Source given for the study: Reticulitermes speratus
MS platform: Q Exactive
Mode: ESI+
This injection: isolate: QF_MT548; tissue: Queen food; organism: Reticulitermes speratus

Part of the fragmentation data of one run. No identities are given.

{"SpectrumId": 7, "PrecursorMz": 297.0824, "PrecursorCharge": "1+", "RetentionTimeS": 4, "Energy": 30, "peak_list": [[73.0473,0.08],[91.0581,0.23],[93.0372,0.01],[133.1049,0.02],[207.0295,0.01],[225.0431,0.16],[226.0437,0.04],[227.0228,0.02],[229.0008,0.01],[251.0040,0.03],[265.0187,0.06],[266.0201,0.02],[266.9991,0.18],[267.9997,0.04],[281.0504,0.50],[282.0508,0.16],[283.0306,1.00],[284.0312,0.27],[285.0100,0.01]]}

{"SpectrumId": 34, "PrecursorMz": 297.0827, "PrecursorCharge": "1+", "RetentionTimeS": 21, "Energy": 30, "peak_list": [[73.0474,0.10],[75.0270,0.01],[91.0583,0.24],[93.0373,0.01],[133.1054,0.02],[207.0303,0.02],[225.0433,0.17],[226.0437,0.04],[227.0222,0.02],[229.0013,0.01],[251.0021,0.02],[265.0191,0.06],[266.0202,0.02],[266.9994,0.18],[267.9999,0.04],[281.0506,0.51],[282.0509,0.15],[283.0309,1.00],[284.0313,0.29]]}

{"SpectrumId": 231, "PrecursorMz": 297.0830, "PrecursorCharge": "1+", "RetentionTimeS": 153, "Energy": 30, "peak_list": [[66.0046,0.50],[72.8894,0.57],[135.8947,0.50],[239.0952,0.76],[240.9003,0.59],[252.8176,0.64],[256.2630,1.00]]}

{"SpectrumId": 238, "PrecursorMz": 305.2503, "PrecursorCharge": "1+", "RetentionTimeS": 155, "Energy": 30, "peak_list": [[55.0550,0.01],[69.0706,0.32],[70.0740,0.04],[71.0499,0.02],[83.0863,0.01],[111.1173,1.00],[112.1206,0.22],[199.1695,0.05],[200.1729,0.02]]}

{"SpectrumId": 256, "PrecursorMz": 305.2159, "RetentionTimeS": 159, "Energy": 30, "peak_list": [[55.0550,0.02],[69.0707,0.33],[70.0739,0.04],[71.0498,0.02],[83.0862,0.01],[111.1174,1.00],[112.1207,0.19],[199.1697,0.05],[200.1732,0.02]]}

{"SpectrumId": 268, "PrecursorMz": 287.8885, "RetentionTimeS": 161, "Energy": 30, "peak_list": [[55.0551,0.03],[69.0707,0.52],[70.0740,0.04],[71.0499,0.03],[83.0865,0.02],[89.0604,0.01],[111.1174,1.00],[112.1207,0.12],[199.1699,0.02]]}

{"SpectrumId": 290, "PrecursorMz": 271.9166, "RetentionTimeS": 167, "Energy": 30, "peak_list": [[57.0707,0.20],[66.9819,0.16],[93.9190,0.14],[109.1027,0.16],[119.0861,0.35],[153.1038,0.14],[175.1541,0.17],[177.9258,0.16],[189.0008,0.19],[195.1384,0.35],[208.9553,1.00],[226.9657,0.45],[255.1737,0.22]]}

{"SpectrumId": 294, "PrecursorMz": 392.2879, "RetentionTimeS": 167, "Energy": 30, "peak_list": [[149.0236,0.05],[293.1859,0.01],[302.1862,0.02],[376.2596,1.00]]}

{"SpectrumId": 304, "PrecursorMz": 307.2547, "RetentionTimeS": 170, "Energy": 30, "peak_list": [[55.0551,0.02],[69.0707,0.35],[70.0741,0.19],[71.0501,0.02],[71.0773,0.03],[72.0532,0.02],[83.0860,0.01],[91.0647,0.01],[111.1174,1.00],[112.1207,0.71],[113.1239,0.27],[199.1691,0.02],[200.1732,0.04],[201.1757,0.06],[220.9073,0.01],[224.9276,0.02],[226.8790,0.02],[242.9401,0.02],[244.8898,0.03],[255.2116,0.01],[260.8841,0.02],[266.8738,0.04],[266.9394,0.02],[266.9744,0.02],[284.8846,0.05]]}

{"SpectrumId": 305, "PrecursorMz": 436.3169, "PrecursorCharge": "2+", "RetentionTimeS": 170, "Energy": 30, "peak_list": [[76.8149,0.01],[91.5900,0.01],[91.5949,0.01],[93.0553,0.02],[214.5409,0.01],[292.2036,0.01],[293.1870,0.02],[302.1860,0.02],[343.1174,0.01],[352.8474,0.02],[376.2593,1.00],[377.2625,0.24],[377.3100,0.01],[394.2685,0.02],[436.3188,0.06],[459.5251,0.01]]}

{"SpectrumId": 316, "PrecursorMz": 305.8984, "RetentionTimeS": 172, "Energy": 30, "peak_list": [[55.0550,0.02],[56.0585,0.01],[69.0707,0.39],[70.0740,0.16],[71.0499,0.03],[72.0532,0.01],[83.0863,0.01],[89.0604,0.01],[111.1174,1.00],[112.1206,0.85],[113.1239,0.05],[199.1692,0.03],[200.1730,0.09],[201.1741,0.01]]}

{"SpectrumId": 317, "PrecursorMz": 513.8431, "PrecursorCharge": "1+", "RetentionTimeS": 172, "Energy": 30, "peak_list": [[54.5305,0.24],[59.3041,0.29],[61.5788,0.24],[62.1658,0.25],[72.3133,0.27],[75.1348,0.26],[80.1133,0.25],[91.5894,0.63],[91.5956,1.00],[138.0423,0.29]]}

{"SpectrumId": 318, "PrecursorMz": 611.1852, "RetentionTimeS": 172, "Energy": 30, "peak_list": [[73.0475,0.33],[91.0581,1.00],[133.1047,0.08],[149.0451,0.09],[163.9246,0.05],[167.0558,0.38],[221.0843,0.12],[225.0426,0.07],[239.0954,0.68],[240.0961,0.20],[241.0937,0.06],[285.0096,0.60],[286.0105,0.28],[287.0084,0.08],[299.0617,0.59],[300.0628,0.22],[301.0610,0.10],[303.0179,0.08],[335.7738,0.05],[344.9759,0.10],[345.9783,0.07],[355.0695,0.81],[356.0703,0.48],[357.0690,0.24],[386.0739,0.05],[418.9970,0.19],[419.9969,0.09],[420.9930,0.06]]}

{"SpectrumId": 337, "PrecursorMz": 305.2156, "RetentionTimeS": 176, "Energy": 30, "peak_list": [[55.0550,0.02],[69.0707,0.32],[70.0740,0.04],[71.0498,0.02],[83.0863,0.01],[111.1174,1.00],[112.1207,0.18],[199.1695,0.06],[200.1730,0.02]]}

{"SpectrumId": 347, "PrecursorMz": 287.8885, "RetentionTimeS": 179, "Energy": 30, "peak_list": [[55.0551,0.03],[69.0707,0.56],[70.0740,0.04],[71.0499,0.03],[83.0864,0.02],[111.1174,1.00],[112.1207,0.13],[199.1702,0.02]]}

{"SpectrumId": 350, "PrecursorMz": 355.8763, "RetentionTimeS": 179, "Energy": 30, "peak_list": [[97.1314,0.25],[111.0808,0.20],[126.9357,0.28],[161.0966,0.81],[176.1197,0.39],[177.0919,0.40],[249.1847,1.00],[265.9496,0.23],[308.9015,0.34]]}

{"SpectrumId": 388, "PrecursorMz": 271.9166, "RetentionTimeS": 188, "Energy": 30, "peak_list": [[57.0708,0.14],[83.1133,0.11],[88.9532,0.11],[106.0662,0.18],[119.0864,0.20],[153.0923,0.17],[159.9160,0.11],[174.9855,0.13],[189.0014,0.15],[208.9551,1.00],[226.9661,0.28],[251.0030,0.23]]}

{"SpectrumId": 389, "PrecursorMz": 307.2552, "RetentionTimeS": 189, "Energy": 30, "peak_list": [[55.0549,0.02],[56.0582,0.01],[69.0708,0.40],[70.0741,0.22],[71.0498,0.02],[71.0772,0.04],[83.0861,0.02],[111.1174,1.00],[112.1207,0.75],[113.1241,0.29],[132.0926,0.02],[199.1700,0.03],[200.1727,0.05],[201.1750,0.07],[202.1786,0.02],[220.9059,0.04],[224.9270,0.04],[226.8790,0.03],[244.8894,0.03],[253.8662,0.03],[260.8839,0.02],[265.9283,0.01],[266.8732,0.05],[266.9398,0.04],[266.9744,0.05],[284.8841,0.04],[286.7188,0.01],[290.1647,0.01]]}

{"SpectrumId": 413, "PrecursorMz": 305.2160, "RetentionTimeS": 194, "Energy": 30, "peak_list": [[55.0550,0.01],[69.0707,0.31],[70.0740,0.03],[71.0499,0.02],[83.0862,0.01],[111.1174,1.00],[112.1207,0.18],[199.1696,0.05],[200.1725,0.02]]}

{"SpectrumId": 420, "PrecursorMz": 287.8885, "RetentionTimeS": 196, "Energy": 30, "peak_list": [[55.0551,0.03],[69.0707,0.53],[70.0740,0.03],[71.0499,0.03],[83.0866,0.02],[89.0604,0.01],[111.1174,1.00],[112.1207,0.12],[199.1697,0.02]]}

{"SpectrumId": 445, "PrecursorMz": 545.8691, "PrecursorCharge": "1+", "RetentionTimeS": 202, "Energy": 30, "peak_list": [[68.0222,0.80],[226.0892,0.94],[262.7068,1.00],[333.7716,0.92],[387.3915,0.88],[388.2251,0.84]]}

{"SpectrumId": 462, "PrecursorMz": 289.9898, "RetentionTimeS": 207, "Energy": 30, "peak_list": [[57.0707,0.04],[60.0650,0.04],[69.0708,0.55],[70.0739,0.27],[71.0775,0.06],[76.0359,0.05],[83.0866,0.05],[89.0609,0.08],[91.8625,0.05],[102.9706,0.05],[111.1173,0.83],[112.1208,0.49],[113.1242,0.23],[128.1315,0.05],[208.9329,0.21],[215.9018,0.06],[224.9275,1.00],[225.9301,0.10],[226.9275,0.55],[244.9390,0.12],[253.8815,0.19],[266.9396,0.06],[266.9749,0.26],[268.9123,0.06],[268.9752,0.06]]}

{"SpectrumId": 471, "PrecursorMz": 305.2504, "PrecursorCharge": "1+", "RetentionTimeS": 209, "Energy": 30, "peak_list": [[55.0550,0.01],[69.0706,0.32],[70.0740,0.04],[71.0499,0.02],[89.0605,0.01],[111.1174,1.00],[112.1207,0.21],[199.1695,0.06],[200.1729,0.02]]}

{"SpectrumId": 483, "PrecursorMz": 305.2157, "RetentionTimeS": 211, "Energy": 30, "peak_list": [[55.0550,0.02],[69.0707,0.30],[70.0740,0.04],[71.0499,0.03],[83.0863,0.01],[89.0606,0.01],[111.1174,1.00],[112.1207,0.19],[199.1697,0.06],[200.1730,0.02]]}

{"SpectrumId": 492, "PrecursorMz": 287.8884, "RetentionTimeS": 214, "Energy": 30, "peak_list": [[55.0550,0.03],[69.0707,0.54],[70.0740,0.05],[71.0499,0.03],[83.0863,0.02],[111.1174,1.00],[112.1207,0.12],[199.1699,0.02]]}

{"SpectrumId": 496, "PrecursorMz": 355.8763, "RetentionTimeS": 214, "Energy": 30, "peak_list": [[161.0970,1.00],[249.1850,0.76],[250.8035,0.36],[276.7128,0.35]]}

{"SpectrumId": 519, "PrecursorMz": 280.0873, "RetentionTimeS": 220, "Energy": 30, "peak_list": [[57.0707,0.07],[90.9774,0.01],[101.0601,0.01],[105.0337,0.01],[118.9430,0.01],[135.9460,0.05],[136.9531,0.02],[149.0236,1.00],[150.0270,0.19],[151.0286,0.02],[153.9565,0.05],[160.9892,0.01],[167.0344,0.03],[179.0004,0.04],[191.0701,0.02],[201.0373,0.09],[202.0402,0.03],[203.0322,0.01],[205.0156,0.01],[209.0813,0.04],[221.0469,0.01],[237.0733,0.01],[239.0956,0.01],[246.1048,0.01],[261.0732,0.02],[262.0780,0.01],[280.0873,0.13]]}

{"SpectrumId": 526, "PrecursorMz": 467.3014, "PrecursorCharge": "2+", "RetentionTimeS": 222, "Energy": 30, "peak_list": [[67.2149,0.07],[73.0292,0.10],[80.0554,0.07],[87.0446,0.16],[89.0605,1.00],[91.5906,0.22],[102.0684,0.11],[119.4391,0.07],[122.6809,0.08],[126.8888,0.08],[133.0864,0.91],[177.1126,0.26],[192.1710,0.06],[273.8974,0.07],[304.9048,0.08],[347.1292,0.07],[470.9391,0.07],[525.9852,0.07],[893.7714,0.09]]}

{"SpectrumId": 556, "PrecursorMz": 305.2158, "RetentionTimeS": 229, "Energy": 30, "peak_list": [[55.0550,0.02],[69.0707,0.31],[70.0740,0.03],[71.0500,0.03],[83.0863,0.01],[111.1174,1.00],[112.1207,0.18],[199.1696,0.07],[200.1732,0.02]]}

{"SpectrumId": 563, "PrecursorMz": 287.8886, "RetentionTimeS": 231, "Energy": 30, "peak_list": [[55.0551,0.03],[69.0707,0.55],[70.0740,0.05],[71.0499,0.03],[83.0862,0.02],[89.0604,0.01],[111.1174,1.00],[112.1207,0.13],[199.1688,0.02]]}

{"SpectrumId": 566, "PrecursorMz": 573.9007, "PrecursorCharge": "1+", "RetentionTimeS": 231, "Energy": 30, "peak_list": [[78.9096,0.77],[181.0197,0.79],[291.1956,1.00],[304.9728,0.93]]}

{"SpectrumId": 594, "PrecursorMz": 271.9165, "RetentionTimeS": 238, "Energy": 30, "peak_list": [[106.0658,0.17],[166.9174,0.13],[167.0638,0.12],[208.9552,1.00],[226.9659,0.29],[251.0031,0.16]]}

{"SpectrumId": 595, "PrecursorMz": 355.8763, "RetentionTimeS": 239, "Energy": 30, "peak_list": [[55.9064,0.23],[62.0388,0.20],[160.8595,0.27],[161.0966,0.29],[176.1198,0.31],[231.9222,0.24],[249.1855,1.00],[300.9604,0.28]]}

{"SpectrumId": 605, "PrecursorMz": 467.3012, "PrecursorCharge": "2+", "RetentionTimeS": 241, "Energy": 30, "peak_list": [[69.0840,0.06],[71.3466,0.05],[74.3541,0.06],[77.6379,0.05],[80.0546,0.08],[87.0444,0.09],[89.0605,1.00],[91.5897,0.13],[91.5954,0.13],[102.0682,0.17],[131.0702,0.09],[133.0862,0.97],[134.0898,0.07],[142.5961,0.08],[146.7892,0.06],[151.0358,0.07],[168.1074,0.07],[177.1122,0.29],[221.1380,0.10],[232.2161,0.07],[306.8781,0.07],[362.2568,0.07],[383.7987,0.11],[389.2918,0.07],[390.7784,0.07],[407.1305,0.09]]}

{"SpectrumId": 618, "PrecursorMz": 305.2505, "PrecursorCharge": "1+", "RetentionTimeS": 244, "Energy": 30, "peak_list": [[55.0550,0.01],[69.0706,0.31],[70.0740,0.04],[71.0499,0.02],[111.1173,1.00],[112.1206,0.22],[199.1695,0.06],[200.1730,0.03]]}

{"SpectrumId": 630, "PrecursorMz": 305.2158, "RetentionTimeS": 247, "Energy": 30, "peak_list": [[55.0550,0.02],[69.0707,0.29],[70.0740,0.03],[71.0500,0.02],[89.0601,0.01],[111.1174,1.00],[112.1207,0.18],[199.1695,0.06],[200.1733,0.02]]}

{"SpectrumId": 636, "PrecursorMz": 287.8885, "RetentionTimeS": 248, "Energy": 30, "peak_list": [[55.0551,0.03],[69.0707,0.54],[70.0740,0.04],[71.0500,0.03],[83.0862,0.02],[89.0605,0.01],[111.1174,1.00],[112.1207,0.12],[199.1687,0.02]]}

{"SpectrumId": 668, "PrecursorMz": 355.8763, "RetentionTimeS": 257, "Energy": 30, "peak_list": [[80.8902,0.35],[161.0960,0.76],[176.1202,0.44],[177.0918,0.47],[214.1599,0.41],[219.8001,0.42],[249.1855,1.00]]}

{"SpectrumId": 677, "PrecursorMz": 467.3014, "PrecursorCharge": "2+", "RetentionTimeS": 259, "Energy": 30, "peak_list": [[80.0551,0.10],[86.4409,0.06],[89.0606,1.00],[91.5950,0.10],[102.0682,0.23],[107.0563,0.06],[108.0249,0.06],[117.0035,0.08],[124.0808,0.09],[133.0864,0.79],[140.5683,0.06],[155.0993,0.10],[177.1119,0.32],[221.1388,0.11],[362.7436,0.07],[383.8034,0.09],[551.1758,0.07],[814.1638,0.09]]}

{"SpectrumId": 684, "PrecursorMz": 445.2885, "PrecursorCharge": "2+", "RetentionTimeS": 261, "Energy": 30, "peak_list": [[64.3135,0.07],[68.8171,0.07],[79.3329,0.09],[81.0971,0.08],[83.6350,0.09],[87.0449,0.10],[89.0605,0.97],[91.5939,0.16],[97.5439,0.10],[102.0679,0.14],[125.6400,0.09],[133.0864,1.00],[148.4040,0.10],[177.1123,0.34],[198.5100,0.08],[203.1281,0.15],[336.8035,0.24],[381.8009,0.21],[503.7693,0.13],[667.0952,0.14],[670.7172,0.12],[867.8352,0.10]]}

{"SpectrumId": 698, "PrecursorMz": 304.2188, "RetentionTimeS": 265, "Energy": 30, "peak_list": [[55.0551,0.01],[69.0707,0.28],[70.0741,0.01],[71.0499,0.02],[111.1174,1.00],[112.1207,0.08],[199.1695,0.07]]}

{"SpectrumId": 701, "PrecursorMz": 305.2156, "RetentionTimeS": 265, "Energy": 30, "peak_list": [[55.0550,0.02],[69.0707,0.31],[70.0741,0.03],[71.0499,0.02],[83.0864,0.01],[89.0606,0.01],[111.1174,1.00],[112.1207,0.18],[199.1695,0.06],[200.1724,0.02]]}

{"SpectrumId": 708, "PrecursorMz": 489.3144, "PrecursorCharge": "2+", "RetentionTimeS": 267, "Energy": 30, "peak_list": [[74.6945,0.09],[87.0448,0.16],[89.0604,1.00],[91.5904,0.26],[91.5964,0.18],[133.0862,0.77],[177.1126,0.40],[199.1269,0.09],[211.6849,0.10],[238.1090,0.09]]}

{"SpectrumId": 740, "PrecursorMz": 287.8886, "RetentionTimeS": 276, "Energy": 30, "peak_list": [[55.0551,0.03],[69.0707,0.51],[70.0740,0.04],[71.0500,0.03],[83.0862,0.02],[111.1174,1.00],[112.1207,0.11],[199.1700,0.02]]}

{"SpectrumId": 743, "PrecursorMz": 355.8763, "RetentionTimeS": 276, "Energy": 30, "peak_list": [[51.0922,0.31],[51.6190,0.27],[55.4369,0.26],[61.4255,0.28],[64.3810,0.28],[91.5930,0.90],[126.5222,0.41],[147.8891,0.34],[161.0967,0.47],[249.1853,1.00]]}

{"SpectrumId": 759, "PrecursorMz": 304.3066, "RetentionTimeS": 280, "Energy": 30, "peak_list": [[55.0550,0.01],[69.0707,0.29],[70.0741,0.01],[71.0499,0.02],[89.0604,0.01],[111.1173,1.00],[112.1206,0.09],[199.1695,0.07],[200.1731,0.01]]}

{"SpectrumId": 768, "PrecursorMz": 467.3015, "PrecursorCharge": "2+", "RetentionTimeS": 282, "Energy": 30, "peak_list": [[67.1111,0.06],[73.0292,0.12],[80.0554,0.11],[87.0446,0.14],[89.0605,1.00],[91.5897,0.07],[91.5948,0.16],[102.0685,0.12],[104.6075,0.06],[105.5836,0.07],[124.0812,0.14],[133.0863,0.88],[155.1000,0.08],[161.7235,0.08],[175.0971,0.13],[177.1127,0.39],[221.1382,0.11]]}

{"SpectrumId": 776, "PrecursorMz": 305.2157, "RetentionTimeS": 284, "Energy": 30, "peak_list": [[55.0549,0.01],[69.0707,0.29],[70.0740,0.03],[71.0500,0.02],[83.0862,0.01],[111.1174,1.00],[112.1207,0.19],[199.1695,0.07],[200.1726,0.02]]}

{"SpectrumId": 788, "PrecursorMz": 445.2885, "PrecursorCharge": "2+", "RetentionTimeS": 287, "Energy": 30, "peak_list": [[69.0705,0.06],[80.0554,0.15],[80.5774,0.05],[86.5472,0.06],[87.0446,0.12],[89.0606,1.00],[91.5935,0.27],[93.8931,0.06],[102.0680,0.09],[117.6331,0.06],[118.8472,0.06],[124.0810,0.09],[132.8943,0.06],[133.0862,0.89],[136.1668,0.07],[149.1186,0.07],[155.0995,0.13],[177.1123,0.28],[177.4985,0.07],[202.8118,0.06],[221.1389,0.11],[239.1185,0.06],[274.1850,0.08],[327.6642,0.07],[336.8027,0.08],[381.8017,0.14]]}

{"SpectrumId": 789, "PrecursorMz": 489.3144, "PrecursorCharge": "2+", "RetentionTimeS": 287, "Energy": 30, "peak_list": [[73.0286,0.09],[73.2093,0.06],[78.2302,0.06],[81.2810,0.06],[87.0446,0.17],[89.0605,1.00],[91.5936,0.30],[91.8271,0.06],[92.8756,0.07],[97.2576,0.07],[100.1759,0.07],[102.0681,0.16],[103.9465,0.10],[123.7717,0.08],[124.0808,0.17],[133.0863,0.86],[155.0987,0.09],[177.1126,0.31],[183.0737,0.07],[221.1390,0.11],[297.6086,0.07],[330.4991,0.07],[435.1582,0.08],[630.1276,0.08],[696.3102,0.08]]}

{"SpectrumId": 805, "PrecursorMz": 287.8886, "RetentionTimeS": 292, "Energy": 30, "peak_list": [[55.0552,0.03],[69.0707,0.52],[70.0740,0.04],[71.0499,0.03],[83.0863,0.01],[89.0604,0.01],[111.1174,1.00],[112.1207,0.12],[199.1690,0.02]]}
